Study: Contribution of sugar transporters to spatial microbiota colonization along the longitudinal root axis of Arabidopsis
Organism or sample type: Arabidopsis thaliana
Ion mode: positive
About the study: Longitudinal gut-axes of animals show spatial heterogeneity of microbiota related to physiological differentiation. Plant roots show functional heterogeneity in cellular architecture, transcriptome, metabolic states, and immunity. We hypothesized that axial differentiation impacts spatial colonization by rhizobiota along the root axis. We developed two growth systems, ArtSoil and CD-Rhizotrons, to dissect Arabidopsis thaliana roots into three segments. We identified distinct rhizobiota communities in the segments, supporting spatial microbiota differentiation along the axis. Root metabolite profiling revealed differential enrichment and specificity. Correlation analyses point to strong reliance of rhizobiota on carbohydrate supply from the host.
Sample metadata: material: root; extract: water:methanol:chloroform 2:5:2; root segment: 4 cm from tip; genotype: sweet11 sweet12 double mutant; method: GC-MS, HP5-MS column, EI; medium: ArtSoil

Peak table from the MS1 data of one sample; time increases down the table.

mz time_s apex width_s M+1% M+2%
333.1 1240 2.4e3 2 37 23
319.0 1240 2.1e3 2 32 22
271.1 1240 3.1e3 2 30 -
451.2 1240 1.7e3 2 - -
305.1 1240 1.4e3 3 - -
160.0 1240 1.2e3 2 - -
361.1 1243 6.3e3 2 - -
132.0 1243 4.4e3 2 - -
160.0 1243 1.3e3 2 - -
117.0 1243 7.6e3 2 16 -
129.0 1243 4.8e3 2 - -
425.4 1243 4.2e3 2 35 13
440.4 1243 1.5e3 2 37 -
201.0 1243 1.4e3 2 - -
363.1 1243 1.4e3 2 - -
145.0 1243 3.3e3 3 - -
353.0 1244 1.3e3 2 - -
369.1 1244 8.2e3 2 - -
267.0 1244 7.9e3 2 26 26
401.0 1244 5.7e3 2 37 28
370.1 1244 3.6e3 2 - -
325.0 1244 3.5e3 2 - -
297.1 1244 3.5e3 2 31 -
279.0 1244 3.4e3 2 - -
399.0 1244 2.8e3 2 40 -
475.0 1244 2.2e3 2 36 -
489.1 1244 1.9e3 2 48 -
417.0 1244 1.8e3 2 38 20
413.0 1244 1.4e3 2 - -
505.1 1244 6.3e3 2 31 21
415.0 1244 6.1e3 2 - -
296.1 1244 6.1e3 2 - -
327.0 1244 6.0e3 2 31 28
265.0 1244 4.3e3 2 30 -
416.0 1244 2.8e3 2 - -
371.1 1244 2.3e3 2 27 18
461.0 1244 2.1e3 2 37 28
325.9 1244 1.6e3 2 - -
577.1 1244 1.4e3 1 55 -
339.0 1245 2.4e3 2 - -
